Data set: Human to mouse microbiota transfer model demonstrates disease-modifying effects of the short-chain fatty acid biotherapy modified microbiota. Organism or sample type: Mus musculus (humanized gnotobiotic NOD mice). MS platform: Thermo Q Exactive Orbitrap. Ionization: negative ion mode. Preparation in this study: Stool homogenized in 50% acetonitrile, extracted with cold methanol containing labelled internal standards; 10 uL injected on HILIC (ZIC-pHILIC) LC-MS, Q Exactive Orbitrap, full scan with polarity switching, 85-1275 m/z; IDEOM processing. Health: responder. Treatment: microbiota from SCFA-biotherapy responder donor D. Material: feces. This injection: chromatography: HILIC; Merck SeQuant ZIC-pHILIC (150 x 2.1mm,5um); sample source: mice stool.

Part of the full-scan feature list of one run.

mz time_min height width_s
187.097 5.04 8.2e5 8
403.148 5.04 8.0e5 6
375.158 5.04 8.0e5 8
365.197 5.04 7.6e5 12
281.115 5.04 7.2e5 12
364.187 5.04 7.0e5 18
241.119 5.04 6.2e5 17
379.102 5.04 6.0e5 23
232.114 5.05 2.5e6 5
278.103 5.05 1.8e6 15
185.106 5.05 1.6e6 10
253.120 5.05 1.6e6 8
235.152 5.05 1.4e6 6
369.192 5.05 1.2e6 5
242.187 5.05 1.2e6 5
503.250 5.05 1.1e6 5
259.119 5.05 1.1e6 6
317.115 5.05 1.0e6 18
199.097 5.05 1.0e6 7
370.198 5.05 1.0e6 4
284.114 5.05 9.4e5 16
441.213 5.05 9.0e5 6
236.091 5.05 9.0e5 6
266.104 5.05 8.5e5 15
154.062 5.05 8.4e5 13
234.077 5.05 8.2e5 20
467.166 5.05 7.8e5 10
337.092 5.05 7.5e5 23
245.049 5.05 7.4e5 18
265.120 5.05 7.1e5 8
225.077 5.05 6.8e5 21
271.075 5.05 6.3e5 5
379.249 5.07 2.2e6 15
381.228 5.07 1.7e6 21
269.127 5.07 1.5e6 6
465.235 5.07 1.4e6 8
355.176 5.07 1.2e6 8
489.237 5.07 1.1e6 8
226.108 5.07 8.1e5 21
304.083 5.07 6.3e5 15
361.140 5.10 6.0e5 9
556.325 5.10 4.7e5 8
371.219 5.11 2.1e6 13
404.195 5.11 1.0e6 5
345.168 5.11 7.5e5 11
182.082 5.11 6.6e5 15
319.576 5.11 6.2e5 6
381.166 5.11 5.1e5 8
426.160 5.13 1.5e6 9
180.108 5.13 9.2e5 12
202.596 5.13 8.6e5 11
320.114 5.13 7.5e5 10
239.104 5.13 6.9e5 15
158.095 5.13 6.7e5 10
349.093 5.13 6.1e5 15
335.125 5.13 6.0e5 19
436.208 5.13 5.1e5 5
212.576 5.13 5.1e5 7
311.126 5.13 4.6e5 9
251.129 5.13 4.6e5 4
375.274 5.13 3.2e5 7
287.150 5.14 1.4e6 32
639.156 5.14 9.9e5 21
255.051 5.14 6.7e5 17
263.059 5.14 6.4e5 12
337.142 5.14 6.0e5 12
619.421 5.14 5.7e5 17
267.087 5.14 5.1e5 25
351.156 5.14 4.7e5 16
240.124 5.14 4.6e5 6
209.046 5.14 4.6e5 53
261.077 5.14 3.6e5 7
365.087 5.14 3.4e5 16
342.168 5.14 3.3e5 8
347.136 5.16 1.6e6 17
360.109 5.16 5.5e5 17
347.077 5.16 5.3e5 11
220.097 5.16 4.9e5 10
389.138 5.16 4.5e5 14
379.151 5.16 4.2e5 10
301.073 5.16 4.2e5 11
329.067 5.16 4.1e5 19
223.098 5.16 3.9e5 11
365.136 5.17 1.0e6 18
367.102 5.17 5.5e5 21
213.077 5.17 5.4e5 59
277.072 5.17 5.4e5 14
312.157 5.17 4.5e5 20
310.129 5.17 4.4e5 6
304.134 5.17 4.3e5 13
299.075 5.17 3.7e5 42
362.124 5.17 3.4e5 21
253.072 5.19 1.5e6 65
301.144 5.19 1.1e6 68
241.072 5.19 7.9e5 74
281.067 5.19 6.8e5 32
212.093 5.19 6.7e5 24
223.061 5.19 6.3e5 66
475.370 5.19 6.3e5 42
276.088 5.19 5.3e5 16
